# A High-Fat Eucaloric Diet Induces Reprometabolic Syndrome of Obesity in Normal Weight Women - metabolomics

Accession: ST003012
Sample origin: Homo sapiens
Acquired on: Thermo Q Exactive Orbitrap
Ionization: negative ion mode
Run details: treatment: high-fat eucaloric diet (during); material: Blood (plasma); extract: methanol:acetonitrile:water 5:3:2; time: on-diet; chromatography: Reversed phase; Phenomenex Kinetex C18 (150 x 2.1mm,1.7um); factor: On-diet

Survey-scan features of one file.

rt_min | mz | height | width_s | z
2.45 | 293.127 | 1.3e5 | 7 | -
2.45 | 137.071 | 1.2e5 | 5 | -
2.45 | 219.088 | 1.2e5 | 10 | -
2.45 | 129.045 | 1.2e5 | 7 | -
2.45 | 222.078 | 1.2e5 | 8 | -
2.45 | 217.073 | 1.2e5 | 10 | -
2.45 | 305.127 | 1.2e5 | 6 | -
2.45 | 120.043 | 1.1e5 | 8 | -
2.45 | 242.105 | 1.1e5 | 11 | -
2.45 | 190.062 | 9.9e4 | 5 | -
2.45 | 242.116 | 9.8e4 | 12 | -
2.45 | 217.084 | 9.4e4 | 8 | -
2.45 | 197.058 | 9.2e4 | 9 | -
2.45 | 269.116 | 9.1e4 | 5 | -
2.45 | 238.110 | 8.9e4 | 4 | -
2.45 | 149.054 | 8.8e4 | 13 | -
2.45 | 207.088 | 8.5e4 | 3 | -
2.45 | 148.087 | 8.4e4 | 15 | -
2.45 | 232.084 | 8.2e4 | 12 | -
2.45 | 199.062 | 8.1e4 | 14 | -
2.45 | 185.057 | 8.1e4 | 5 | -
2.45 | 141.066 | 8.0e4 | 27 | -
2.45 | 218.068 | 7.6e4 | 7 | -
2.45 | 226.073 | 7.2e4 | 10 | -
2.45 | 240.089 | 7.1e4 | 6 | -
2.45 | 137.054 | 6.9e4 | 10 | -
2.45 | 276.100 | 6.9e4 | 3 | -
2.45 | 290.117 | 6.4e4 | 5 | -
2.45 | 246.100 | 6.3e4 | 7 | -
2.45 | 192.089 | 5.6e4 | 5 | -
2.45 | 205.109 | 5.5e4 | 3 | -
2.46 | 229.121 | 1.2e5 | 9 | -
2.46 | 249.090 | 9.3e4 | 4 | -
2.46 | 268.132 | 9.1e4 | 7 | -
2.46 | 265.121 | 8.5e4 | 3 | -
2.46 | 282.111 | 8.4e4 | 7 | -
2.46 | 122.054 | 8.1e4 | 12 | -
2.46 | 270.111 | 7.7e4 | 3 | -
2.46 | 250.085 | 7.1e4 | 3 | -
2.46 | 178.073 | 6.8e4 | 5 | -
2.46 | 236.094 | 6.8e4 | 3 | -
2.46 | 291.112 | 6.4e4 | 4 | -
2.46 | 203.105 | 6.2e4 | 9 | -
2.46 | 230.068 | 6.0e4 | 4 | -
2.46 | 231.089 | 6.0e4 | 4 | -
2.46 | 220.084 | 5.7e4 | 4 | -
2.46 | 165.040 | 3.2e5 | 2 | -
2.46 | 779.518 | 2.7e5 | 13 | 1
2.46 | 470.286 | 2.2e5 | 24 | -
2.46 | 492.282 | 2.2e5 | 23 | -
2.46 | 223.028 | 2.0e5 | 2 | -
2.46 | 527.254 | 2.0e5 | 26 | 1
2.46 | 521.259 | 1.9e5 | 23 | 1
2.46 | 526.203 | 1.3e5 | 24 | -
2.46 | 240.058 | 1.3e5 | 2 | -
2.46 | 241.057 | 1.2e5 | 1 | -
2.46 | 313.239 | 5.3e4 | 7 | -
2.47 | 509.261 | 1.8e5 | 18 | 1
2.47 | 269.213 | 1.7e5 | 2 | -
2.47 | 513.238 | 1.0e5 | 26 | -
2.47 | 373.278 | 5.0e4 | 7 | -
2.47 | 389.336 | 1.6e5 | 10 | -
2.47 | 205.966 | 9.0e4 | 4 | -
2.47 | 341.270 | 5.9e4 | 3 | -
2.47 | 868.603 | 4.8e4 | 4 | -
2.48 | 389.331 | 1.3e5 | 5 | -
2.48 | 377.274 | 9.9e4 | 30 | -
2.48 | 72.992 | 5.8e4 | 6 | -
2.48 | 105.018 | 5.2e4 | 7 | -
2.48 | 129.029 | 5.2e4 | 12 | -
2.49 | 251.202 | 1.7e5 | 2 | -
2.49 | 248.080 | 5.3e4 | 3 | -
2.49 | 84.020 | 5.3e4 | 2 | -
2.49 | 85.028 | 5.0e4 | 3 | -
2.49 | 437.328 | 7.8e4 | 2 | -
2.49 | 124.058 | 5.0e4 | 6 | -
2.50 | 481.303 | 1.0e5 | 27 | -
2.50 | 472.260 | 8.7e4 | 10 | -
2.50 | 194.905 | 4.3e4 | 2 | -
2.50 | 173.065 | 7.2e4 | 8 | -
2.51 | 133.059 | 2.6e5 | 12 | -
2.51 | 187.098 | 1.8e5 | 3 | -
2.51 | 535.274 | 1.8e5 | 29 | -
2.51 | 147.055 | 1.0e5 | 9 | -
2.51 | 185.057 | 8.1e4 | 2 | -
2.51 | 753.228 | 7.5e4 | 2 | -
2.51 | 249.089 | 6.8e4 | 3 | -
2.51 | 75.701 | 6.6e4 | 1 | -
2.51 | 164.057 | 6.5e4 | 3 | -
2.51 | 84.020 | 6.5e4 | 4 | -
2.51 | 270.111 | 6.3e4 | 2 | -
2.51 | 340.204 | 5.0e4 | 4 | -
2.52 | 271.228 | 1.9e5 | 8 | -
2.52 | 361.278 | 1.3e5 | 34 | -
2.52 | 77.013 | 4.9e4 | 3 | -
2.52 | 313.079 | 5.1e4 | 2 | -
2.53 | 135.038 | 6.1e4 | 8 | -
2.53 | 207.088 | 5.3e4 | 4 | -
2.53 | 80.024 | 3.8e5 | 3 | -
2.53 | 93.008 | 3.7e5 | 3 | -
2.53 | 119.035 | 2.4e5 | 5 | -
2.53 | 89.013 | 2.0e5 | 3 | -
2.53 | 66.008 | 1.7e5 | 3 | -
2.53 | 115.014 | 1.7e5 | 3 | -
2.53 | 94.003 | 1.7e5 | 2 | -
2.53 | 138.030 | 1.5e5 | 2 | -
2.53 | 607.514 | 1.3e5 | 3 | -
2.53 | 148.070 | 1.2e5 | 3 | -
2.53 | 97.003 | 9.4e4 | 10 | -
2.53 | 93.027 | 8.5e4 | 12 | -
2.53 | 685.491 | 8.5e4 | 2 | -
2.53 | 94.028 | 8.3e4 | 4 | -
2.53 | 345.205 | 7.5e4 | 2 | -
2.53 | 177.041 | 7.3e4 | 2 | -
2.53 | 139.061 | 6.6e4 | 6 | -
2.53 | 119.048 | 6.5e4 | 3 | -
2.53 | 323.222 | 6.4e4 | 3 | -
2.53 | 214.092 | 5.4e4 | 4 | -
2.53 | 390.278 | 4.4e4 | 4 | -
2.54 | 347.263 | 8.2e4 | 30 | -
2.54 | 657.529 | 8.0e4 | 1 | -
2.54 | 735.507 | 6.7e4 | 1 | -
2.54 | 409.273 | 4.2e4 | 3 | -
2.55 | 525.202 | 3.4e5 | 26 | -
2.55 | 171.102 | 3.0e5 | 2 | -
2.55 | 521.389 | 1.5e5 | 35 | -
2.55 | 313.239 | 9.3e4 | 4 | -
2.55 | 527.201 | 6.9e4 | 23 | -
2.55 | 419.318 | 5.5e4 | 2 | -
2.55 | 701.539 | 4.4e4 | 3 | -
2.55 | 845.610 | 5.0e4 | 3 | -
2.55 | 871.692 | 4.3e4 | 2 | -
2.55 | 372.294 | 4.3e4 | 6 | -
2.56 | 239.202 | 2.1e5 | 3 | -
2.56 | 493.285 | 5.7e4 | 21 | -
2.56 | 868.603 | 5.5e4 | 2 | -
2.56 | 285.244 | 5.5e4 | 3 | -
2.57 | 521.396 | 1.1e5 | 4 | -
2.57 | 474.389 | 8.2e4 | 14 | -
2.57 | 495.318 | 8.1e4 | 40 | -
2.57 | 585.529 | 6.1e4 | 3 | -
2.57 | 510.365 | 4.3e4 | 3 | -
2.57 | 404.292 | 3.8e4 | 2 | -
2.57 | 293.180 | 3.4e4 | 4 | -
2.57 | 157.086 | 1.1e5 | 4 | -
2.57 | 103.039 | 8.4e4 | 16 | -
2.57 | 269.116 | 5.7e4 | 3 | -
2.57 | 94.979 | 5.0e4 | 8 | -
2.58 | 283.228 | 6.0e4 | 3 | -
2.58 | 615.362 | 4.6e4 | 2 | -
2.58 | 568.363 | 5.7e4 | 10 | -
2.58 | 820.607 | 5.4e4 | 3 | -
2.58 | 677.450 | 4.9e4 | 4 | -
2.58 | 368.266 | 4.7e4 | 4 | -
2.59 | 311.296 | 2.6e5 | 5 | 1
2.59 | 413.291 | 2.4e5 | 2 | -
2.59 | 399.275 | 1.1e5 | 2 | -
2.60 | 135.894 | 7.1e4 | 5 | -
2.60 | 291.112 | 6.9e4 | 4 | -
2.60 | 373.278 | 6.7e4 | 11 | -
2.60 | 392.320 | 6.6e4 | 4 | -
2.60 | 282.111 | 5.0e4 | 2 | -
2.60 | 136.890 | 1.8e5 | 14 | -
2.60 | 174.886 | 6.0e4 | 22 | -
2.60 | 421.300 | 5.4e4 | 3 | -
2.60 | 162.030 | 5.1e4 | 3 | -
2.60 | 117.931 | 3.4e4 | 3 | -
2.61 | 102.955 | 9.1e4 | 25 | -
2.61 | 112.998 | 6.2e4 | 8 | -
2.61 | 109.003 | 6.2e4 | 6 | -
2.61 | 97.003 | 6.1e4 | 3 | -
2.61 | 117.054 | 5.0e4 | 2 | -
2.62 | 129.975 | 8.7e4 | 46 | -
2.62 | 439.343 | 8.5e4 | 4 | -
2.62 | 337.312 | 7.5e4 | 4 | -
2.63 | 633.529 | 1.1e5 | 2 | -
2.63 | 87.019 | 4.7e4 | 12 | -
2.63 | 635.475 | 1.8e5 | 2 | 1
2.63 | 535.353 | 5.6e4 | 6 | -
2.64 | 215.105 | 2.1e5 | 4 | -
2.64 | 253.121 | 1.6e5 | 3 | -
2.64 | 280.132 | 1.4e5 | 5 | -
2.64 | 116.923 | 1.3e5 | 7 | -
2.64 | 160.087 | 1.2e5 | 4 | -
2.64 | 148.087 | 1.1e5 | 3 | -
2.64 | 172.051 | 1.1e5 | 3 | -
2.64 | 265.121 | 1.0e5 | 2 | -
2.64 | 309.205 | 1.0e5 | 2 | -
2.64 | 249.089 | 9.0e4 | 3 | -
2.64 | 120.043 | 8.0e4 | 7 | -
2.64 | 197.057 | 7.0e4 | 3 | -
2.64 | 119.048 | 6.6e4 | 5 | -
2.64 | 244.084 | 6.2e4 | 2 | -
2.64 | 203.105 | 6.1e4 | 2 | -
2.64 | 147.075 | 6.0e4 | 5 | -
2.64 | 250.085 | 6.0e4 | 5 | -
2.64 | 226.092 | 5.7e4 | 5 | -
2.64 | 307.143 | 5.4e4 | 3 | -
2.64 | 295.189 | 2.0e5 | 2 | -
2.64 | 273.207 | 1.2e5 | 3 | -
